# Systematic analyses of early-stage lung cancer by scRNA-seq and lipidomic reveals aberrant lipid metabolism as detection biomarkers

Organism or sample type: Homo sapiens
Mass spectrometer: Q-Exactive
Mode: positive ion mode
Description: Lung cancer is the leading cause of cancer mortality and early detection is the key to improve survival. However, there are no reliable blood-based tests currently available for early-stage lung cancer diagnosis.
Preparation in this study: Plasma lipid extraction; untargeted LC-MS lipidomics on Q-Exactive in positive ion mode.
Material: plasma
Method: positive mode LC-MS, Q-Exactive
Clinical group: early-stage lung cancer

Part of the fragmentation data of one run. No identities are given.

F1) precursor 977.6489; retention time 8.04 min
184.0739 100
125.0003 14
86.0972 29

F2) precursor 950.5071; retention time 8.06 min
950.5062 21
198.0896 4
185.0773 6
184.0738 100
125.0001 15
86.0972 28

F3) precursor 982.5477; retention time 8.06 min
982.5540 13
184.0738 100
125.0003 14
91.9295 5
86.0972 23

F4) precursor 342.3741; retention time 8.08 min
342.3737 61
324.3627 6
302.1455 19
301.1417 100
283.2635 6
91.9302 5
62.0609 5
58.0661 32

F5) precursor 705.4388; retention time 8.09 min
184.0740 12
91.9336 16
91.9273 5
59.0613 100

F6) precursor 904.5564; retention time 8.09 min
904.5474 7
184.0738 100
125.0006 10
91.9308 11
86.0973 21

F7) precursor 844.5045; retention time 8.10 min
844.5018 14
184.0737 100
125.0002 10
86.0972 23

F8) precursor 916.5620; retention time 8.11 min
848.5505 6
184.0738 100
125.0005 13
91.9320 8
86.0972 20

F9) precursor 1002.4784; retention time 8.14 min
1002.4771 22
185.0771 5
184.0739 100
125.0004 18
91.9301 10
86.0971 26

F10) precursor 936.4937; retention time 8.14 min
936.4955 14
184.0738 100
125.0002 11
91.9336 4
86.0972 27

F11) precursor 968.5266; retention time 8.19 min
185.0773 7
184.0738 100
125.0003 16
91.9302 5
86.0972 23

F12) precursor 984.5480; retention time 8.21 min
984.5567 14
185.0777 5
184.0738 100
125.0005 12
91.9322 6
86.0972 23

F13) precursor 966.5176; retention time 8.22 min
966.5200 10
930.5244 5
259.1687 9
185.0774 5
184.0738 100
125.0001 11
91.9335 8
91.9272 4
86.0972 24

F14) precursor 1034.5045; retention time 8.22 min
1034.5010 21
185.0773 4
184.0739 100
125.0002 17
86.0972 24

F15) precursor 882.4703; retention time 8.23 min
882.4784 9
185.0772 6
184.0737 100
125.0003 10
86.0972 23

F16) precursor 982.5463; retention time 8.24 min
982.5562 15
184.0738 100
125.0004 10
86.0973 21

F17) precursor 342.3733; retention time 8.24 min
342.3735 40
302.1448 19
301.1416 100
91.9300 4
58.0660 23

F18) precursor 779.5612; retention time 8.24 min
722.5038 5
721.5095 21
91.9311 26
59.0613 100

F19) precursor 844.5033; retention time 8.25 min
844.5024 16
184.0738 100
125.0003 10
86.0972 22
60.0816 4

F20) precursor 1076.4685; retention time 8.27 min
1076.4773 16
1040.4916 5
184.0737 100
125.0002 13
86.0971 19

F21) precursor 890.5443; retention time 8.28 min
890.5419 11
184.0737 100
125.0001 9
91.9340 7
91.9278 4
86.0970 23

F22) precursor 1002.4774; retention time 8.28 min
1002.4753 24
185.0775 5
184.0737 100
125.0004 13
91.9343 5
91.9278 6
86.0972 22

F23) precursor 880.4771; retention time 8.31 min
880.4793 10
185.0772 5
184.0738 100
125.0002 10
86.0972 19

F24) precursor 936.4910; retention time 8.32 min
936.4903 15
185.0772 5
184.0737 100
125.0003 14
91.9296 10
86.0971 24

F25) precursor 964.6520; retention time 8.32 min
260.1729 13
259.1695 100
203.1069 19
184.0736 66
125.0003 8
86.0971 16

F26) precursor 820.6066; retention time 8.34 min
756.5560 4
185.0777 4
184.0739 100
125.0005 11
91.9296 4
86.0972 18

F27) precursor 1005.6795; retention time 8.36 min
713.5309 7
185.0773 5
184.0739 100
125.0002 13
86.0972 32

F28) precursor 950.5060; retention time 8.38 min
950.5042 22
914.5321 4
198.0898 4
185.0776 5
184.0738 100
125.0002 14
86.0972 27

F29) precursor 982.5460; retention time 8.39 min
982.5524 15
185.0774 5
184.0738 100
125.0003 13
86.0972 23

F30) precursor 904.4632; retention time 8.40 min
904.4514 17
845.3843 4
612.4667 6
611.4674 12
184.0738 100
146.9819 16
125.0002 11
86.0972 30

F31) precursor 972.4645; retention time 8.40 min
972.4619 11
185.0776 5
184.0738 100
125.0002 13
86.0972 24

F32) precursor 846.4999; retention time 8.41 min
846.5012 11
185.0775 6
184.0737 100
125.0003 12
86.0972 22

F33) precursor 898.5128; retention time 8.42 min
898.5121 36
839.4411 8
644.4922 11
643.4911 37
184.0737 100
146.9822 10
125.0003 10
91.9285 13
86.0972 35

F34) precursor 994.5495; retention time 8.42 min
958.5883 5
185.0776 4
184.0737 100
125.0002 13
86.0972 25

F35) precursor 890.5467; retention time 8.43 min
890.5490 12
184.0738 100
125.0003 11
86.0972 18

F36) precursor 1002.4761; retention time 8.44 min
1002.4807 19
185.0776 5
184.0738 100
125.0003 16
86.0972 24

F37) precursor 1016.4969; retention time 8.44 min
1016.4970 23
725.5286 4
259.1693 6
198.0897 5
185.0775 6
184.0738 100
125.0003 15
86.0972 27

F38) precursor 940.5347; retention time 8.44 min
882.4783 8
185.0773 6
184.0738 100
125.0003 12
86.0972 21

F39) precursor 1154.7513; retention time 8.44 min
260.1728 10
259.1697 100
219.1745 6
203.1073 19
188.0840 5
184.0739 22
163.1122 4
86.0973 7

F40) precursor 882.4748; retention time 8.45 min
882.4769 10
185.0775 6
184.0737 100
125.0003 12
86.0972 20

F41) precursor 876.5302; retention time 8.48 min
876.5316 13
184.0739 100
125.0005 10
86.0972 21

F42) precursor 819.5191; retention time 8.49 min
801.5059 9
184.0738 100
125.0005 10
104.1079 4
86.0972 21

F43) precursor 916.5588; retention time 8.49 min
880.5894 5
184.0738 100
125.0003 12
86.0972 24

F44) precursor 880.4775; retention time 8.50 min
880.4776 10
185.0768 4
184.0737 100
125.0002 11
86.0972 18

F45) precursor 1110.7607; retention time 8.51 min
869.4850 20
851.4730 34
813.4218 37
795.4130 28
757.3613 27
739.3526 13
647.3582 51
591.2965 31
527.3015 37
471.2383 21
415.1767 21
325.1808 28
283.1700 46
283.1338 54
241.1226 100
241.0872 17
219.1749 17
199.0757 83
184.0738 78
163.1120 48
86.0972 24
83.0500 16

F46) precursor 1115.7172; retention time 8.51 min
1115.7168 100
1060.6569 4
1059.6458 6
1058.6426 3
734.4392 3
733.4326 3
703.4203 9
678.4114 1
677.4013 10
473.2532 5
443.2442 4
427.2486 3
369.2039 11
301.1783 6
219.1756 3
184.0737 24
125.0007 3
124.0832 3
123.9717 4
123.9619 2
91.9302 4
86.0972 7

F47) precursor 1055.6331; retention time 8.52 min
241.1230 4
185.0765 5
184.0737 100
125.0000 16
91.9324 11
86.0972 29

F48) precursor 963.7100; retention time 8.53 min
494.3545 17
493.3510 100
349.2354 14
327.2535 20
184.0738 30
127.1122 14
125.0003 4
86.0972 7

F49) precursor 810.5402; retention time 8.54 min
810.5414 11
184.0738 100
125.0003 9
86.0972 15

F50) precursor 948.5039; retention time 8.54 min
948.5056 21
912.5289 6
198.0898 5
184.0739 100
125.0003 13
86.0972 27

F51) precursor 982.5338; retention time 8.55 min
982.5455 10
185.0777 5
184.0738 100
125.0003 14
86.0972 21

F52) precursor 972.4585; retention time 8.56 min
972.4545 12
185.0775 5
184.0738 100
125.0003 11
86.0972 20

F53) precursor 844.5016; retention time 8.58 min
844.5046 15
184.0738 100
125.0001 11
86.0972 20

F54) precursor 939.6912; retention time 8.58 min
494.3541 5
493.3521 31
470.3326 10
469.3296 43
327.2541 6
185.0776 4
184.0737 100
127.1120 4
125.0004 14
104.1075 4
86.0971 24

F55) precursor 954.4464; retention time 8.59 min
954.4583 15
185.0777 5
184.0738 100
125.0002 15
91.9330 7
86.0972 27

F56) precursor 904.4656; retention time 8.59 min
184.0737 100
125.0003 11
86.0972 22

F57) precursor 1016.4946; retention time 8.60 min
1016.4937 31
260.1735 8
259.1696 27
203.1069 5
198.0894 9
185.0775 6
184.0738 100
125.0003 14
91.9292 6
86.0972 28

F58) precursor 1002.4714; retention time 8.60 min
1002.4764 20
185.0774 4
184.0738 100
125.0001 12
91.9312 14
86.0972 24

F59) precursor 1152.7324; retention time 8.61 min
1152.7352 13
967.5203 7
260.1730 11
259.1696 100
219.1747 14
219.1019 56
203.1070 17
188.0844 5
184.0737 15
163.0392 44
91.9288 10

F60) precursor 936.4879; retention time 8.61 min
936.4862 18
185.0772 6
184.0737 100
125.0002 11
91.9315 17
86.0973 22

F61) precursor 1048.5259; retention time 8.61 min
1048.5240 18
185.0772 5
184.0738 100
125.0003 17
86.0972 26

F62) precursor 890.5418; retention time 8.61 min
184.0738 100
125.0004 9
91.9303 17
86.0972 19

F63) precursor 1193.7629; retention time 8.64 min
1193.7682 100
994.0813 6
588.5305 6
509.0142 6
508.0883 5
454.8116 5
184.0742 22
134.1199 6
132.0579 6
104.1392 5
95.9016 6
91.9300 22
86.0971 6
